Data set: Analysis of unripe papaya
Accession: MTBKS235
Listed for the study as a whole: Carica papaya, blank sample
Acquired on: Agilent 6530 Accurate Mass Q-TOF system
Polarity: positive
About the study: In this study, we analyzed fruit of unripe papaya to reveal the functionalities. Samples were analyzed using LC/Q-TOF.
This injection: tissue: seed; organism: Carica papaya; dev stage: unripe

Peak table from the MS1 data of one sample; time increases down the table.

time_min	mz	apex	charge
39.68	433.326	1.2e3	-
39.69	726.614	1.5e3	-
39.69	230.244	1.5e3	-
39.69	628.545	1.3e3	-
39.70	934.769	1.9e3	-
39.70	740.627	1.3e3	1
39.70	452.318	1.2e3	-
39.71	172.096	2.5e3	-
39.72	489.392	1.2e3	-
39.72	754.647	1.2e3	-
39.73	696.641	1.3e3	-
39.75	130.049	1.9e3	-
39.75	531.411	1.3e3	1
39.76	228.193	3.0e3	-
39.76	447.342	1.3e3	-
39.76	452.324	1.2e3	-
39.77	340.387	2.0e3	-
39.77	516.422	1.2e3	-
39.78	399.231	1.3e3	-
39.78	226.177	1.7e3	-
39.80	488.390	2.9e3	-
39.85	452.321	1.4e3	-
39.86	340.390	2.4e3	-
39.90	447.344	1.3e3	-
39.92	538.157	2.2e3	-
39.92	532.408	1.5e3	-
39.93	114.090	1.3e3	-
39.94	465.332	1.7e3	-
39.94	589.455	1.4e3	-
39.95	537.160	2.8e3	-
39.95	487.431	1.4e3	-
39.95	531.403	3.7e3	-
39.99	446.406	1.9e3	-
39.99	465.330	2.5e3	-
39.99	139.110	1.3e3	-
40.00	459.418	3.3e3	1
40.02	472.427	2.1e3	1
40.03	740.625	1.3e3	-
40.04	59.060	2.9e3	-
40.06	471.408	1.7e3	-
40.06	450.354	1.4e3	-
40.07	315.250	2.4e3	-
40.07	155.148	1.3e3	-
40.12	761.213	1.7e3	-
40.12	614.175	1.3e3	-
40.13	450.349	1.8e3	-
40.13	130.048	1.4e3	-
40.14	613.177	2.4e3	-
40.14	312.357	1.6e3	-
40.16	572.460	1.2e3	-
40.16	394.291	1.4e3	-
40.17	392.438	2.8e3	-
40.17	230.245	1.2e3	-
40.18	369.424	2.9e3	-
40.19	394.293	1.8e3	-
40.19	261.145	4.0e3	-
40.20	71.085	3.0e3	-
40.20	429.377	2.0e3	-
40.22	413.262	3.5e3	-
40.22	57.070	1.2e3	-
40.23	436.338	2.1e3	1
40.23	121.029	1.7e3	-
40.24	430.240	1.6e3	1
40.24	614.173	1.2e3	1
40.25	280.160	2.1e3	-
40.26	312.358	1.3e3	-
40.26	666.631	1.2e3	-
40.34	569.562	2.1e3	-
40.36	261.142	1.2e3	-
40.38	172.096	1.9e3	-
40.39	130.049	1.4e3	-
40.41	452.321	1.2e3	-
40.41	226.179	1.8e3	-
40.43	450.351	1.4e3	-
40.45	450.340	1.4e3	-
40.46	445.398	1.3e3	-
40.47	391.434	2.8e3	-
40.48	405.297	1.4e3	-
40.50	445.404	1.3e3	-
40.50	244.189	1.4e3	-
40.50	740.631	1.2e3	-
40.50	452.318	1.2e3	-
40.51	569.554	1.4e3	-
40.51	836.229	1.5e3	-
40.55	340.389	2.2e3	-
40.55	391.435	2.1e3	-
40.56	685.196	1.3e3	-
40.60	761.212	3.4e3	-
40.60	228.193	2.5e3	-
40.60	130.049	1.4e3	-
40.60	835.231	2.6e3	-
40.60	726.613	1.4e3	-
40.65	405.297	1.7e3	-
40.66	762.211	1.9e3	1
40.67	740.633	1.2e3	-
40.67	396.321	1.2e3	-
40.68	393.287	1.8e3	-
40.68	391.433	1.6e3	-
40.70	704.205	2.7e3	1
40.70	485.424	2.0e3	1
40.72	684.195	1.8e3	-
40.74	391.433	1.4e3	-
40.74	338.337	1.6e3	-
40.75	537.352	1.7e3	-
40.75	355.281	1.6e3	-
40.75	924.261	1.3e3	-
40.76	726.613	1.4e3	1
40.77	172.095	1.7e3	-
40.77	518.426	2.1e3	-
40.77	422.323	1.3e3	-
40.77	531.435	1.3e3	-
40.77	405.298	1.2e3	-
40.78	740.629	1.3e3	-
40.79	193.144	1.3e3	-
40.80	572.461	1.2e3	-
40.81	926.262	1.2e3	-
40.81	610.176	1.6e3	-
40.85	663.456	1.7e3	1
40.85	726.610	1.3e3	-
40.85	530.436	3.2e3	-
40.85	581.380	1.7e3	1
40.87	518.423	1.7e3	-
40.88	672.505	1.4e3	-
40.90	448.344	1.9e3	-
40.90	873.258	1.4e3	-
40.91	405.295	1.7e3	2
40.91	226.178	1.4e3	-
40.92	537.527	1.4e3	-
40.92	726.611	1.3e3	1
40.93	672.506	1.4e3	-
40.93	713.529	1.4e3	-
40.94	458.413	1.2e3	-
40.97	115.085	2.9e3	-
40.97	452.317	1.4e3	-
40.97	226.177	1.3e3	-
40.98	537.529	1.8e3	1
40.98	405.300	1.6e3	-
40.98	530.440	1.4e3	-
41.00	740.632	1.3e3	-
41.00	340.387	1.4e3	-
41.00	664.453	1.4e3	-
41.00	244.188	1.3e3	-
41.00	799.240	1.2e3	-
41.03	226.179	1.3e3	-
41.04	130.049	1.6e3	-
41.04	874.258	1.4e3	-
41.08	450.345	1.3e3	-
41.10	122.095	1.6e3	-
41.12	230.241	1.2e3	-
41.13	405.298	1.4e3	2
41.14	338.481	1.4e3	-
41.14	340.376	1.4e3	-
41.16	155.131	1.3e3	-
41.17	488.393	1.3e3	-
41.17	835.231	1.6e3	-
41.18	516.423	2.6e3	-
41.18	340.387	1.2e3	-
41.19	485.423	1.3e3	-
41.23	721.502	2.5e3	1
41.24	664.452	2.1e3	-
41.24	544.453	3.2e3	1
41.25	130.049	1.5e3	-
41.28	239.125	3.4e3	-
41.29	458.415	1.4e3	-
41.29	193.142	1.4e3	-
41.29	405.299	1.3e3	-
41.29	695.497	1.3e3	-
41.30	244.189	1.5e3	-
41.31	427.371	2.4e3	-
41.32	226.178	1.4e3	-
41.32	694.491	3.0e3	-
41.32	228.193	2.6e3	-
41.32	664.452	2.1e3	-
41.32	158.081	1.3e3	-
41.34	695.491	1.6e3	-
41.35	172.095	2.2e3	-
41.36	270.168	1.3e3	-
41.36	450.349	1.2e3	-
41.37	427.378	1.9e3	-
41.37	130.052	1.4e3	-
41.38	695.497	1.5e3	-
41.38	722.511	1.3e3	-
41.39	694.493	2.8e3	-
41.39	172.097	2.4e3	-
41.39	558.473	2.0e3	-
41.39	422.323	1.6e3	-
41.39	449.336	1.4e3	-
41.39	155.135	1.3e3	-
41.40	368.424	2.5e3	-
41.40	450.357	1.3e3	-
41.41	270.171	1.3e3	-
41.43	664.455	1.9e3	-
41.43	279.163	1.4e3	-
41.43	398.232	1.3e3	-
41.45	758.228	3.3e3	-
41.45	239.127	3.7e3	1
41.46	130.053	1.4e3	-
41.46	155.137	1.2e3	-
41.47	338.338	3.5e3	-
41.47	172.097	2.0e3	-
41.47	558.468	1.4e3	-
41.47	450.351	1.2e3	-
41.48	172.094	2.1e3	-
41.48	392.284	1.9e3	-
41.49	458.414	1.3e3	-
41.49	759.215	2.2e3	-
41.49	488.389	1.2e3	-
41.50	628.368	2.3e3	-
41.50	398.228	1.3e3	-
41.51	270.168	1.3e3	-
41.52	420.315	1.7e3	-
41.52	427.371	1.7e3	-
41.53	832.231	1.8e3	-
41.53	130.049	1.7e3	-
41.53	279.156	1.6e3	-
41.53	721.501	1.8e3	1
41.55	155.132	1.4e3	-
41.55	760.214	1.4e3	-
41.57	228.193	2.0e3	-
41.63	130.157	1.4e3	-
41.65	832.230	1.4e3	-
41.65	270.167	1.3e3	-
41.68	228.194	1.5e3	-
41.70	118.085	3.4e3	-
41.74	228.194	1.5e3	-
41.75	112.086	2.0e3	-
41.75	338.338	1.9e3	-
41.75	124.085	1.4e3	-
41.75	270.167	1.3e3	-
41.78	149.021	1.3e3	-
41.79	279.156	1.2e3	-
41.86	270.167	1.4e3	-
41.89	130.157	1.5e3	-
41.90	141.112	2.9e3	-
41.92	475.348	2.9e3	-
41.95	238.179	1.7e3	-
42.03	228.195	1.3e3	-
42.04	270.168	1.3e3	-
42.06	230.245	1.4e3	-
42.06	171.147	2.4e3	-
42.13	172.095	1.8e3	-
42.17	141.110	1.5e3	-
42.22	114.090	1.7e3	-
42.23	270.167	1.5e3	-
42.24	141.112	1.3e3	-
42.26	239.126	4.0e3	-
42.26	228.193	1.6e3	-
42.29	238.178	1.2e3	-
42.30	163.130	4.0e3	-
42.30	419.312	1.3e3	-
42.33	157.082	1.4e3	-
42.39	130.049	1.3e3	-
42.51	261.107	1.9e3	-
42.54	265.011	1.2e3	-
42.55	172.094	1.2e3	-
42.55	153.034	1.3e3	-
42.58	129.023	1.4e3	-
42.59	184.966	1.4e3	-
42.65	172.095	1.3e3	-
42.66	239.126	3.2e3	-
42.69	242.999	1.5e3	-
42.69	184.967	2.2e3	-
42.69	242.001	1.5e3	-
42.70	183.962	2.5e3	-
42.70	68.982	2.0e3	-
42.70	185.064	2.0e3	-
42.70	298.940	1.6e3	1
42.70	129.021	2.7e3	-
42.70	128.023	3.2e3	-
42.70	296.940	2.4e3	-
42.70	268.945	1.4e3	-
42.71	170.047	1.8e3	-
42.71	265.012	4.1e3	-
42.71	184.963	2.5e3	-
42.72	169.050	2.1e3	-
42.72	267.011	1.4e3	-
42.73	266.014	1.6e3	-
42.73	66.019	1.9e3	-
42.73	282.028	1.7e3	-
42.74	337.965	2.0e3	-
42.74	153.032	2.9e3	-
42.74	184.968	2.2e3	-
42.75	241.001	2.8e3	-
42.76	152.035	3.7e3	-
42.77	257.938	1.6e3	-
42.77	298.940	1.2e3	-
42.79	257.941	1.5e3	-
42.80	337.968	1.4e3	-
42.83	337.965	1.2e3	-
42.85	184.975	2.1e3	-
42.87	312.917	1.9e3	-
42.87	240.998	2.3e3	-
42.88	184.981	2.1e3	-
42.88	118.085	1.3e3	-
42.89	129.019	1.7e3	-
42.90	144.980	1.8e3	-
42.90	240.993	1.9e3	-
42.90	167.010	1.4e3	-
42.91	265.011	1.9e3	-
42.91	328.893	1.3e3	-
42.93	256.979	1.7e3	-
42.94	153.033	1.8e3	-
42.94	312.917	1.5e3	-
42.95	143.957	2.3e3	-
42.96	200.936	1.2e3	-
42.96	257.938	1.2e3	-
42.97	129.021	1.4e3	-
42.97	255.941	1.2e3	-
42.99	99.968	2.0e3	-
42.99	144.983	1.2e3	-
42.99	328.894	1.2e3	-
43.00	185.062	1.3e3	-
43.03	214.915	3.7e3	-
43.03	256.978	1.6e3	-
43.05	265.013	1.2e3	-
43.06	153.031	1.4e3	-
43.09	256.976	1.4e3	-
43.10	261.106	1.7e3	-
43.11	239.126	2.3e3	-
43.12	128.021	1.5e3	-
43.14	152.035	1.8e3	-
43.15	265.009	1.3e3	-
43.19	182.962	2.3e3	1
43.22	140.960	1.8e3	-
43.25	128.023	1.7e3	-
43.29	224.987	1.3e3	-
43.29	171.146	1.2e3	-
43.37	184.981	1.3e3	-
43.42	146.979	1.8e3	-
43.48	239.126	2.1e3	-
43.49	182.966	2.0e3	-
43.53	99.969	1.2e3	-
43.56	158.969	1.2e3	-
43.56	239.962	1.5e3	-
43.57	129.021	1.3e3	-
43.61	153.032	1.3e3	-
43.62	239.126	1.8e3	-
43.62	140.958	1.5e3	-
43.63	239.963	1.9e3	-
43.65	198.938	2.3e3	-
43.65	182.966	1.8e3	-
43.66	129.020	1.2e3	-
43.72	128.020	1.2e3	-
43.73	182.967	1.9e3	-
43.76	128.022	1.4e3	-
43.78	184.978	1.3e3	-
43.79	158.969	1.5e3	-
43.81	146.979	2.1e3	-
43.84	128.024	1.3e3	-
43.85	239.967	1.4e3	-
43.86	214.916	1.7e3	-
43.87	182.970	1.8e3	-
43.87	214.913	1.3e3	-
43.90	214.916	1.2e3	-
43.91	105.955	2.5e3	-
43.97	153.947	1.4e3	-
43.98	922.010	3.3e3	-
43.98	142.999	2.9e3	-
43.98	223.988	2.4e3	-
43.99	182.972	1.8e3	-
43.99	255.937	2.0e3	-
44.00	214.915	1.4e3	-
44.01	239.965	1.4e3	-
44.02	143.001	2.8e3	-
44.05	152.035	1.5e3	-
44.09	239.125	1.4e3	-
44.10	224.986	1.2e3	-
44.11	239.963	1.3e3	-
44.12	146.979	2.0e3	-
44.12	163.073	1.3e3	-
44.14	182.970	1.8e3	-
44.15	255.936	2.2e3	-
44.17	239.128	1.4e3	-
44.18	142.999	3.4e3	-
44.19	214.912	1.6e3	-
44.20	158.969	1.9e3	-
44.20	153.031	1.3e3	-
44.20	140.956	1.3e3	-
44.22	239.125	1.4e3	-
44.23	128.022	1.7e3	-
44.30	152.033	1.2e3	-
44.33	182.973	1.7e3	-
44.34	152.035	1.3e3	-
44.36	146.979	1.6e3	-
44.37	198.938	1.7e3	-
44.39	182.973	1.8e3	-
44.39	153.947	1.8e3	-
44.39	239.964	1.5e3	-
44.46	214.912	1.7e3	-
44.47	239.965	1.3e3	-
44.49	153.946	1.3e3	-
44.51	198.938	2.1e3	-
44.51	255.936	2.1e3	-
44.51	182.973	1.7e3	-
44.51	140.955	1.2e3	-
44.55	140.952	1.7e3	-
44.57	152.035	1.4e3	-
44.58	214.910	1.6e3	-
44.62	153.947	1.4e3	-
44.63	152.037	1.4e3	-
44.66	214.912	1.5e3	-
44.67	182.973	1.9e3	-
44.77	182.969	2.0e3	-
44.78	140.951	1.8e3	-
44.82	182.969	1.9e3	-
44.83	182.973	2.0e3	-
44.86	130.959	1.2e3	-
44.87	239.963	1.2e3	-
44.93	214.913	1.3e3	-
